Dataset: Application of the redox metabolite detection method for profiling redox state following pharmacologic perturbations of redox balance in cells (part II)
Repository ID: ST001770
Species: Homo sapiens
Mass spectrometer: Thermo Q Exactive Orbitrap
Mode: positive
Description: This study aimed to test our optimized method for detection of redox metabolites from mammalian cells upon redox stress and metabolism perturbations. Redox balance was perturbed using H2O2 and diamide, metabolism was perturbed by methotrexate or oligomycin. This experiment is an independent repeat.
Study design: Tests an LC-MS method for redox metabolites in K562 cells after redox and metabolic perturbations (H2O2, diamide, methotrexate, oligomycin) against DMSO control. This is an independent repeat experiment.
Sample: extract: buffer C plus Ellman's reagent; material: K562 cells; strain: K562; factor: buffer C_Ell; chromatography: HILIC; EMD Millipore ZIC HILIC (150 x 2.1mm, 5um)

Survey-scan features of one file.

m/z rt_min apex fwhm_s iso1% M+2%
74.079 0.19 1.9e5 15 - -
270.315 0.24 4.9e4 38 - -
135.080 0.32 5.6e4 20 - -
144.927 0.44 5.2e5 14 - -
122.096 0.44 2.6e5 86 - -
150.027 0.54 5.6e4 29 - -
144.927 0.62 5.4e5 6 - -
340.881 0.62 7.4e4 39 - -
144.982 0.64 3.8e5 84 - -
684.574 0.67 5.8e4 35 - -
252.025 0.67 4.9e4 42 - -
114.091 0.69 6.1e5 21 - -
146.980 0.69 1.8e5 86 - -
392.167 0.69 5.2e4 20 - -
210.181 0.92 1.1e5 21 - -
207.017 0.94 4.9e4 16 - -
212.164 0.97 6.2e4 56 - -
141.091 1.06 6.0e4 70 - -
284.813 1.06 5.4e4 21 - -
397.165 1.06 4.9e4 28 - -
162.907 1.10 1.8e5 33 - -
74.079 1.14 1.2e5 24 - -
200.863 1.14 9.3e4 36 - -
290.852 1.14 7.7e4 42 - -
184.889 1.17 2.9e5 39 - -
171.100 1.17 6.3e4 13 - -
74.094 1.25 2.3e5 7 - -
240.855 1.25 6.3e4 37 - -
224.881 1.28 1.4e5 39 - -
74.113 1.28 1.1e5 13 - -
738.622 1.28 6.2e4 28 - -
212.106 1.35 5.6e4 42 - -
74.101 1.35 5.1e4 15 - -
194.140 1.35 4.9e4 22 - -
74.094 1.43 3.1e5 13 - -
362.022 1.50 6.1e4 11 - -
177.091 1.50 5.4e4 13 - -
237.196 1.54 6.4e5 56 - -
285.181 1.54 5.6e4 22 - -
113.107 1.61 8.0e5 32 - -
603.534 1.61 7.6e5 11 - -
625.518 1.61 5.3e5 9 - -
743.575 1.64 1.1e6 19 - -
770.565 1.64 1.0e6 17 51 -
89.842 1.64 9.0e5 13 - -
858.595 1.64 8.5e5 11 - -
742.535 1.64 8.1e5 19 - -
882.598 1.64 8.0e5 11 - -
758.219 1.64 7.5e5 15 69 -
537.165 1.64 7.1e5 6 - -
89.618 1.64 6.7e5 11 - -
89.841 1.64 6.1e5 17 - -
89.617 1.64 5.7e5 15 - -
796.581 1.64 5.5e5 11 - -
738.504 1.64 5.4e5 9 - -
86.950 1.64 5.3e5 15 - -
89.953 1.64 5.3e5 9 - -
92.732 1.64 4.6e5 13 - -
741.524 1.64 4.5e5 11 - -
700.569 1.64 4.4e5 13 - -
92.508 1.64 4.2e5 11 - -
121.028 1.64 3.6e5 9 - -
86.726 1.64 3.2e5 9 - -
84.396 1.68 1.1e6 15 - -
798.597 1.68 9.9e5 17 - -
794.565 1.68 9.0e5 17 44 -
86.951 1.68 7.7e5 13 - -
87.175 1.68 7.6e5 13 - -
822.597 1.68 4.9e5 15 - -
740.555 1.68 4.4e5 17 - -
87.621 1.68 4.1e5 17 - -
86.727 1.68 3.3e5 11 - -
89.729 1.68 3.2e5 11 - -
92.620 1.68 2.3e5 9 - -
85.842 1.68 2.3e5 9 - -
664.526 1.72 1.1e6 17 54 -
767.538 1.72 1.0e6 15 - -
84.732 1.72 1.0e6 17 - -
764.556 1.72 9.8e5 15 44 -
692.520 1.72 9.7e5 15 - -
84.395 1.72 9.4e5 15 - -
761.513 1.72 9.4e5 13 - -
78.502 1.72 9.1e5 17 - -
857.584 1.72 8.3e5 13 - -
774.560 1.72 7.7e5 11 - -
761.643 1.72 6.6e5 17 - -
750.565 1.72 6.6e5 8 - -
775.637 1.72 5.7e5 23 - -
840.643 1.72 5.7e5 21 86 -
82.955 1.72 5.7e5 19 - -
728.520 1.72 5.5e5 13 - -
749.583 1.72 5.4e5 17 - -
87.623 1.72 5.3e5 21 - -
87.174 1.72 4.7e5 15 - -
78.615 1.72 4.6e5 17 - -
802.591 1.72 4.6e5 11 - -
79.841 1.72 4.5e5 15 - -
79.840 1.72 3.8e5 15 - -
78.614 1.72 3.7e5 17 - -
81.169 1.72 3.6e5 15 - -
